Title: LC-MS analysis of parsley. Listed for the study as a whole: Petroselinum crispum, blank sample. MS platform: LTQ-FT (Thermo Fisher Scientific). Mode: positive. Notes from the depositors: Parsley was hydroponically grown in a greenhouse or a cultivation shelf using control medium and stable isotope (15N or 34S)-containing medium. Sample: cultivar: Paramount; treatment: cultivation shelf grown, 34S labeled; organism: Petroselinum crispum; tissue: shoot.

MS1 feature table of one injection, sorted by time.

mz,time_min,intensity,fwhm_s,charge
527.261,77.52,5.6e4,26,-
511.287,77.52,4.8e4,20,-
520.266,77.52,3.7e4,28,-
583.256,77.59,4.9e4,20,-
194.093,77.67,3.8e4,25,-
261.112,77.67,2.8e4,26,-
612.644,77.67,2.4e4,58,-
652.156,77.67,2.0e4,153,-
959.673,77.80,2.8e4,97,-
560.316,77.80,2.0e4,28,-
490.282,77.84,3.0e4,18,-
614.747,77.84,2.9e4,22,-
747.510,77.84,2.3e4,26,-
1106.823,77.84,2.0e4,16,-
1112.302,77.90,1.0e5,18,-
1112.051,77.90,8.5e4,16,2
1116.046,77.90,7.0e4,22,2
614.339,77.90,5.4e4,20,-
1115.795,77.90,5.2e4,16,2
1112.811,77.90,5.1e4,22,-
964.827,77.90,3.9e4,22,-
562.073,77.90,3.7e4,63,-
843.095,77.94,3.7e4,94,-
1124.105,77.94,3.6e4,100,-
673.221,77.94,2.5e4,140,-
217.049,78.00,2.2e4,43,-
677.025,78.06,2.7e4,59,-
955.577,78.25,1.9e5,19,1
397.178,78.25,1.0e5,27,-
771.351,78.25,4.6e4,19,-
807.328,78.25,3.2e4,19,-
381.203,78.32,2.0e5,27,1
739.416,78.32,1.4e5,19,1
755.386,78.32,3.5e4,15,-
357.206,78.32,3.3e4,23,-
284.331,78.32,3.2e4,19,-
376.248,78.32,2.8e4,15,-
770.350,78.32,2.6e4,15,-
339.195,78.32,2.5e4,25,-
747.083,78.32,2.4e4,61,-
615.403,78.37,3.2e4,30,1
379.188,78.37,2.7e4,23,-
747.521,78.37,2.1e4,37,-
964.833,78.44,2.9e4,23,-
440.277,78.60,6.2e4,27,-
232.169,78.60,4.3e4,23,-
435.273,78.75,4.7e4,17,-
843.095,78.82,2.8e4,23,-
562.953,78.88,2.5e4,87,-
193.122,78.93,1.3e5,29,1
234.149,78.93,9.7e4,29,-
295.227,78.99,2.6e4,24,-
677.022,78.99,2.3e4,39,-
693.344,79.03,1.6e5,24,1
674.380,79.03,6.4e4,14,-
1326.801,79.03,4.9e4,14,-
614.312,79.03,4.1e4,39,-
443.228,79.03,2.6e4,14,-
347.172,79.03,2.3e4,22,-
493.337,79.09,2.1e5,21,1
331.284,79.09,1.5e5,24,1
677.371,79.09,1.3e5,24,1
475.326,79.09,9.5e4,24,1
674.865,79.09,4.3e4,14,-
313.273,79.09,3.7e4,28,-
708.301,79.09,3.2e4,17,-
682.349,79.09,3.1e4,14,-
1309.784,79.09,2.4e4,17,-
614.740,79.09,2.1e4,58,-
485.287,79.29,1.1e5,95,1
198.185,79.29,2.6e4,103,-
285.196,79.41,3.8e4,20,-
301.070,79.41,2.2e4,269,-
358.367,79.49,4.1e4,20,-
633.416,79.49,2.6e4,20,-
494.324,79.49,2.5e4,41,-
337.273,79.62,9.2e4,25,1
460.282,79.62,2.8e4,21,-
967.411,79.83,2.7e4,41,-
748.639,79.97,3.0e4,39,-
1122.349,79.97,2.7e4,64,-
847.064,79.97,2.0e4,32,-
275.211,80.03,1.1e5,27,-
467.363,80.03,7.2e4,19,-
519.212,80.03,4.0e4,56,-
1124.108,80.03,3.3e4,54,-
677.023,80.03,2.5e4,62,-
964.827,80.09,3.9e4,102,-
967.423,80.09,2.7e4,68,-
612.645,80.09,2.4e4,89,-
610.566,80.09,2.2e4,97,-
617.420,80.15,4.9e4,23,1
634.421,80.15,3.7e4,23,-
560.321,80.15,2.9e4,52,-
537.303,80.63,8.6e4,23,1
335.257,80.63,2.8e4,20,-
553.276,80.68,1.4e5,23,1
1046.655,80.68,3.7e4,19,-
1051.620,80.68,3.6e4,16,1
327.231,80.68,3.2e4,20,-
